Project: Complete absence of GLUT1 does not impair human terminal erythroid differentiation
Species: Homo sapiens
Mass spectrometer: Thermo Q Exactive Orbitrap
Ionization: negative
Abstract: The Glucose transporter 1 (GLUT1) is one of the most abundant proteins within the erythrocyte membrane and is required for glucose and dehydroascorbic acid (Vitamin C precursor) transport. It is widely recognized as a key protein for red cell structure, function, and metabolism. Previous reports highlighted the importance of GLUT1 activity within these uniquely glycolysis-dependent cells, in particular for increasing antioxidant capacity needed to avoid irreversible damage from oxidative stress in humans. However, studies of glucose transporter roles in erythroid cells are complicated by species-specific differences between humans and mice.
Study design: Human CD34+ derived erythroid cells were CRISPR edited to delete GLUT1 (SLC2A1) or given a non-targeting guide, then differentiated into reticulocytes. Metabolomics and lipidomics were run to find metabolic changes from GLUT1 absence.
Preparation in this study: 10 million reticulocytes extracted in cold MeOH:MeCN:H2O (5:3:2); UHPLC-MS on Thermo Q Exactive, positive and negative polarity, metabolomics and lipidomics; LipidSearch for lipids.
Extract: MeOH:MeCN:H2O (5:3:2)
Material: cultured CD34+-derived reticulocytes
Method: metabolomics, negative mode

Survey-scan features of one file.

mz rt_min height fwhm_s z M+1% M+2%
107.5204 0.51 1.5e4 2 - - -
266.9000 0.51 1.4e4 2 - - -
86.0233 0.51 1.4e4 3 - - -
326.0599 0.51 1.2e4 3 - - -
154.0496 0.51 1.1e4 3 - - -
592.0197 0.51 1.1e4 2 - - -
198.0398 0.51 1.1e4 4 - - -
215.0428 0.51 1.0e4 2 - - -
793.9280 0.51 7.3e3 2 - - -
100.9320 0.51 7.1e3 3 - - -
396.9938 0.51 6.9e3 3 - - -
150.5208 0.51 6.7e3 3 - - -
645.0139 0.51 6.7e3 2 - - -
136.0390 0.51 5.8e3 3 - - -
77.7152 0.51 4.9e3 2 - - -
112.0389 0.51 4.2e3 2 - - -
166.0430 0.51 3.4e3 7 - - -
660.0579 0.51 7.1e4 2 1 22 -
388.9444 0.51 6.6e4 3 - - -
482.9608 0.51 3.9e4 3 - - -
137.5312 0.51 3.4e4 2 - - -
488.0443 0.51 3.2e4 2 - - -
113.0229 0.51 2.7e4 3 - - -
184.9537 0.51 2.7e4 3 - - -
552.8934 0.51 2.7e4 2 - - -
226.9956 0.51 2.2e4 6 - - -
534.0714 0.51 2.1e4 3 - - -
380.0152 0.51 1.9e4 4 - - -
570.0041 0.51 1.9e4 3 - - -
596.0858 0.51 1.8e4 2 - - -
148.9632 0.51 1.7e4 2 - - -
570.0369 0.51 1.6e4 2 - - -
210.5392 0.51 1.6e4 3 - - -
323.0282 0.51 1.5e4 4 - - -
122.9838 0.51 1.4e4 4 - - -
213.0632 0.51 1.4e4 3 - - -
688.0461 0.51 1.3e4 2 - - -
528.0367 0.51 1.2e4 3 - - -
290.9448 0.51 1.2e4 2 - - -
217.0153 0.51 1.1e4 3 - - -
514.0377 0.51 1.1e4 3 - - -
478.9607 0.51 1.1e4 2 - - -
845.9857 0.51 1.0e4 2 - - -
424.0095 0.51 1.0e4 3 - - -
697.0509 0.51 9.4e3 2 - - -
128.0702 0.51 9.1e3 3 - - -
626.9296 0.51 8.8e3 2 - - -
296.4984 0.51 8.5e3 1 - - -
444.0688 0.51 7.6e3 4 - - -
376.0991 0.51 6.9e3 3 - - -
450.9446 0.52 5.5e4 3 - - -
290.9672 0.52 4.0e4 5 - - -
604.9475 0.52 3.4e4 3 - - -
219.0111 0.52 2.9e4 3 - - -
384.9007 0.52 2.9e4 3 - - -
438.0819 0.52 2.6e4 2 - - -
368.9991 0.52 2.3e4 4 - - -
540.9764 0.52 2.3e4 3 - - -
387.0347 0.52 2.0e4 3 - - -
175.0237 0.52 1.9e4 4 - - -
289.0096 0.52 1.7e4 2 - - -
136.9630 0.52 1.6e4 3 - - -
386.0947 0.52 1.4e4 1 - - -
594.0043 0.52 1.4e4 3 - - -
641.9408 0.52 1.2e4 2 - - -
213.0008 0.52 1.2e4 3 - - -
206.9666 0.52 1.0e4 3 - - -
296.9990 0.52 7.1e3 2 - - -
375.9815 0.52 6.6e3 3 - - -
418.9542 0.52 5.9e3 2 - - -
362.0842 0.52 4.6e3 2 - - -
440.0109 0.52 4.3e4 2 - - -
771.9473 0.52 4.3e4 3 1 20 -
436.9549 0.52 3.5e4 3 - - -
309.5063 0.52 2.6e4 4 - - -
743.0712 0.52 2.5e4 5 1 29 -
561.9078 0.52 2.0e4 3 - - -
78.9562 0.52 1.9e4 1 - - -
432.9330 0.52 1.3e4 2 - - -
638.1270 0.52 1.2e4 2 - - -
614.1445 0.52 1.2e4 4 - - -
583.0163 0.52 8.9e3 2 - - -
168.9979 0.52 7.3e3 2 - - -
90.9319 0.52 6.1e3 4 - - -
273.0017 0.52 5.8e3 3 - - -
709.1130 0.53 4.9e4 4 1 31 22
568.0085 0.53 4.0e4 3 1 30 -
372.9843 0.53 3.8e4 3 - - -
378.8962 0.53 3.0e4 2 - - -
202.9485 0.53 2.9e4 3 - - -
438.9660 0.53 2.3e4 2 - - -
877.1031 0.53 2.1e4 3 - - -
216.9088 0.53 2.0e4 3 - - -
512.8980 0.53 1.8e4 3 - - -
872.0336 0.53 1.5e4 2 - - -
415.0249 0.53 1.3e4 1 - - -
582.1067 0.53 1.3e4 1 - - -
409.1109 0.53 1.2e4 3 - - -
520.0546 0.53 1.1e4 3 - - -
294.9400 0.53 1.0e4 2 - - -
